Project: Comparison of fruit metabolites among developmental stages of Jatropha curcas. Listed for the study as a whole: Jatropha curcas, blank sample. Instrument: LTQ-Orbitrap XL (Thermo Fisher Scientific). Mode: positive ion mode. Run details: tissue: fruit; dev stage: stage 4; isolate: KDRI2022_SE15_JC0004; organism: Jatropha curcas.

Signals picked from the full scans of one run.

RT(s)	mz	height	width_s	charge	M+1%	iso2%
2528	235.175	8.7e4	41	-	-	-
2537	293.211	5.8e4	11	1	16	-
2541	171.149	1.6e5	121	-	-	-
2541	112.087	1.0e5	555	-	-	-
2541	235.176	6.4e4	13	-	-	-
2546	502.314	4.6e4	32	-	-	-
2548	467.277	1.6e5	35	1	24	-
2548	313.274	1.1e5	32	1	25	-
2550	485.287	3.4e5	33	1	24	-
2552	507.269	9.3e4	33	1	25	-
2570	235.175	7.4e4	56	-	-	-
2572	597.304	2.8e5	19	1	31	4
2572	579.293	1.1e5	17	1	34	-
2572	614.330	8.0e4	19	1	29	-
2572	619.285	7.4e4	19	1	27	-
2572	337.274	6.0e4	21	1	24	-
2589	551.853	8.2e4	353	-	-	-
2602	393.240	4.4e4	58	-	-	-
2606	534.364	2.3e5	13	1	32	4
2606	499.327	1.8e5	13	1	29	-
2606	539.319	1.4e5	13	1	32	-
2606	355.284	1.1e5	13	1	23	-
2606	555.293	9.3e4	11	1	31	-
2606	535.271	4.5e4	41	-	-	-
2610	517.337	4.4e4	13	1	36	-
2612	293.211	4.0e5	11	1	19	-
2612	541.615	1.5e5	822	-	-	-
2612	315.193	5.6e4	11	-	-	-
2612	275.201	5.0e4	11	-	-	-
2621	235.175	7.9e4	50	-	-	-
2625	787.605	1.1e5	594	-	-	-
2634	579.535	4.8e4	392	-	-	-
2640	686.484	1.3e5	573	-	-	-
2641	786.601	2.4e5	580	-	-	-
2643	279.232	7.5e4	13	1	24	-
2647	534.364	5.5e4	13	1	33	-
2649	327.078	6.3e4	13	1	19	-
2655	454.293	1.3e5	17	1	21	-
2656	685.481	3.1e5	624	-	-	-
2662	200.201	4.6e4	13	-	-	-
2666	541.281	4.5e5	852	-	-	-
2671	171.149	1.4e5	24	-	-	-
2677	244.191	8.4e4	67	-	-	-
2679	235.175	7.6e4	41	-	-	-
2692	365.269	4.5e4	13	1	26	-
2696	423.310	1.7e5	17	1	26	-
2696	463.303	6.1e4	17	1	35	-
2703	534.936	6.6e4	19	-	-	-
2712	235.175	8.8e4	52	-	-	-
2714	542.322	6.1e4	28	1	30	-
2734	821.406	5.8e4	319	-	-	-
2736	358.368	1.1e5	65	-	-	-
2736	415.449	5.9e4	26	-	-	-
2740	295.227	1.2e5	11	1	19	-
2753	389.112	7.2e4	11	1	21	13
2757	316.285	6.6e4	15	1	20	-
2761	235.186	9.7e4	171	-	-	-
2761	574.491	4.4e4	502	-	-	-
2773	235.176	8.5e4	39	-	-	-
2775	715.528	1.0e5	522	-	-	-
2775	343.267	5.3e4	41	1	23	-
2777	261.170	8.4e4	13	1	14	-
2779	235.185	9.7e4	153	1	17	-
2779	253.086	5.4e4	17	1	12	-
2792	534.937	6.4e4	39	-	-	-
2796	235.175	7.7e4	24	-	-	-
2809	235.175	8.3e4	28	-	-	-
2813	393.240	1.1e5	58	-	-	-
2825	279.159	1.6e5	22	1	17	-
2840	455.217	1.7e5	37	1	24	-
2840	471.191	9.0e4	37	-	-	-
2840	235.174	7.0e4	37	-	-	-
2842	450.262	3.0e5	31	1	22	2
2842	865.464	1.2e5	22	1	43	-
2842	384.347	5.0e4	46	1	21	-
2844	335.258	3.3e5	39	1	22	-
2844	415.225	1.9e5	30	1	25	-
2844	236.165	5.6e4	13	1	13	-
2844	1026.530	5.5e4	37	2	119	-
2844	261.221	5.1e4	39	-	-	-
2857	520.340	1.0e5	44	1	27	5
2859	349.274	3.3e5	22	1	22	2
2859	383.279	4.7e4	24	-	-	-
2863	353.269	3.3e5	13	1	21	-
2874	535.271	5.1e4	35	3	55	-
2889	226.159	9.1e4	15	1	16	-
2900	353.269	6.8e4	11	1	18	-
2903	703.511	1.5e5	467	-	-	-
2903	737.510	5.3e4	198	1	52	-
2905	235.175	8.0e4	37	-	-	-
2907	732.555	1.2e5	350	-	-	-
2907	708.466	8.2e4	162	-	-	-
2911	235.186	7.9e4	109	-	-	-
2916	392.288	7.5e4	62	-	-	-
2920	235.175	7.3e4	13	-	-	-
2926	391.285	2.8e5	58	-	-	-
2928	235.175	1.1e5	17	-	-	-
2928	724.440	4.7e4	184	-	-	-
2944	327.271	1.2e5	546	-	-	-
2956	235.175	7.3e4	32	-	-	-
2958	707.463	1.5e5	422	-	-	-
2961	702.507	3.4e5	506	-	-	-
2963	733.558	5.2e4	223	1	32	-
2965	235.176	5.5e4	11	-	-	-
2969	235.175	7.0e4	45	-	-	-
2972	463.131	5.3e4	11	1	21	20
2982	723.437	1.1e5	205	-	-	-
2998	235.175	1.1e5	19	-	-	-
2998	235.185	1.1e5	15	1	20	-
2998	235.169	4.8e4	17	-	-	-
2998	104.107	4.6e4	13	-	-	-
3002	228.232	8.8e4	17	1	16	-
3011	235.188	5.0e4	9	-	-	-
3013	337.274	1.1e5	11	1	21	-
3013	961.845	9.6e4	13	1	70	22
3013	355.285	9.1e4	13	1	20	-
3013	649.559	6.0e4	13	1	56	-
3015	102.092	4.4e5	11	-	-	-
3026	432.238	5.5e4	321	-	-	-
3028	573.488	1.0e5	736	-	-	-
3028	1044.841	4.4e4	22	1	87	-
3030	937.863	6.2e4	13	1	75	25
3030	1310.052	5.1e4	16	1	77	45
3032	1125.686	2.3e5	762	-	-	-
3032	1014.793	1.5e5	20	1	59	20
3032	643.588	1.0e5	273	1	40	-
3032	997.767	8.8e4	40	1	62	21
3035	468.390	5.9e4	12	1	21	-
3037	378.043	6.1e4	90	-	-	-
3044	235.175	8.9e4	14	-	-	-
3044	424.364	5.9e4	14	1	24	-
3046	102.091	4.9e5	21	-	-	-
3046	1081.612	6.3e4	63	-	-	-
3046	1121.643	4.8e4	66	-	-	-
3048	236.178	7.3e4	852	-	-	-
3051	363.311	5.5e4	14	1	23	-
3051	380.337	5.2e4	14	1	23	-
3055	235.175	8.0e4	41	-	-	-
3065	102.091	4.0e5	7	-	-	-
3075	693.380	1.1e5	10	1	39	9
3075	650.627	7.0e4	45	-	-	-
3077	340.349	2.0e5	42	1	8	-
3077	235.185	1.2e5	63	1	10	-
3077	675.677	6.6e4	30	1	47	-
3082	338.332	6.5e4	33	-	-	-
3083	460.270	5.0e4	274	-	-	-
3083	962.913	4.4e4	54	1	82	28
3083	526.432	4.4e4	25	-	-	-
3085	235.176	1.2e5	31	-	-	-
3085	338.349	8.3e4	22	1	21	25
3087	235.175	8.9e4	28	-	-	-
3087	338.334	7.5e4	23	1	34	14
3088	235.186	1.1e5	34	1	14	-
3088	338.351	8.0e4	22	1	22	-
3090	102.092	4.0e5	29	-	-	-
3095	336.327	6.0e4	24	1	27	46
3095	338.352	5.2e4	26	-	-	-
3097	344.316	5.8e4	19	1	24	-
3109	1286.170	9.4e4	271	1	87	-
3109	570.458	5.2e4	30	-	-	-
3110	102.091	3.9e5	12	-	-	-
3114	280.264	2.3e5	14	1	19	-
3114	378.043	5.2e4	10	-	-	-
3116	666.604	6.1e4	406	-	-	-
3119	235.175	9.9e4	34	-	-	-
3121	284.295	4.8e5	39	1	20	-
3121	102.092	3.4e5	11	-	-	-
3128	171.149	1.7e5	609	-	-	-
3130	235.185	1.3e5	74	-	-	-
3142	102.092	3.1e5	112	-	-	-
3142	336.326	2.8e5	14	1	26	-
3142	170.097	1.2e5	464	-	-	-
3142	1082.615	5.2e4	22	-	-	-
3150	699.597	2.7e5	408	-	-	-
3150	773.616	5.0e4	361	1	50	-
3150	1288.176	4.6e4	278	-	-	-
3151	554.177	5.5e4	11	1	39	23
3155	280.264	4.6e4	18	1	23	-
3157	607.292	1.2e5	22	1	36	-
3166	700.600	1.2e5	401	-	-	-
3171	235.175	1.1e5	39	-	-	-
3171	363.290	4.8e4	11	-	-	-
3175	686.639	5.9e4	359	-	-	-
3192	685.636	1.2e5	352	-	-	-
3196	235.185	1.3e5	21	1	21	-
3196	282.222	6.9e4	23	1	21	-
3198	235.175	1.1e5	24	-	-	-
3200	235.169	4.6e4	50	-	-	-
3205	102.128	1.9e5	524	-	-	-
3207	352.321	1.1e5	23	1	24	-
3207	378.042	8.3e4	133	-	-	-
3207	380.042	5.2e4	325	-	-	-
3220	235.190	5.5e4	13	1	16	-
3220	235.170	4.9e4	39	-	-	-
3224	235.193	4.6e4	9	1	19	-
3240	311.995	6.4e4	471	-	-	-
3240	378.027	4.8e4	21	-	-	-
3242	381.036	2.2e5	611	-	-	-
3261	102.091	2.5e5	62	-	-	-
3261	102.128	2.0e5	158	-	-	-
3268	235.170	4.6e4	91	-	-	-
3288	235.175	1.3e5	39	-	-	-
3299	309.998	2.1e5	488	-	-	-
3306	382.030	1.4e5	514	-	-	-
3306	365.269	1.0e5	16	1	20	-
3307	378.024	4.5e4	46	-	-	-
3311	132.102	5.6e4	462	-	-	-
3313	378.044	8.2e4	28	-	-	-
3314	235.169	5.3e4	39	1	14	-
3329	102.092	2.5e5	110	-	-	-
3330	235.175	1.2e5	33	-	-	-
3330	376.027	4.4e4	87	-	-	-
3335	236.178	9.3e4	336	-	-	-
3341	308.001	2.2e5	500	1	13	-
3341	171.150	1.6e5	121	-	-	-
3358	235.185	1.4e5	95	-	-	-
3366	378.042	7.5e4	25	-	-	-
3375	256.264	4.3e5	24	1	16	-
3375	237.187	1.2e5	581	-	-	-
3382	235.192	4.8e4	105	1	15	-
3384	235.185	1.4e5	11	1	14	-
3384	235.176	1.3e5	59	-	-	-
3384	235.175	1.1e5	27	-	-	-
3394	664.458	6.0e4	37	-	-	-
3398	376.046	5.7e4	94	-	-	-
3402	235.186	1.1e5	27	1	12	-
3402	897.629	5.1e4	32	-	-	-
3402	378.046	4.4e4	32	-	-	-
3403	663.455	1.2e5	34	-	-	-
3403	708.513	5.8e4	37	-	-	-
3414	146.981	4.4e5	6	-	-	-
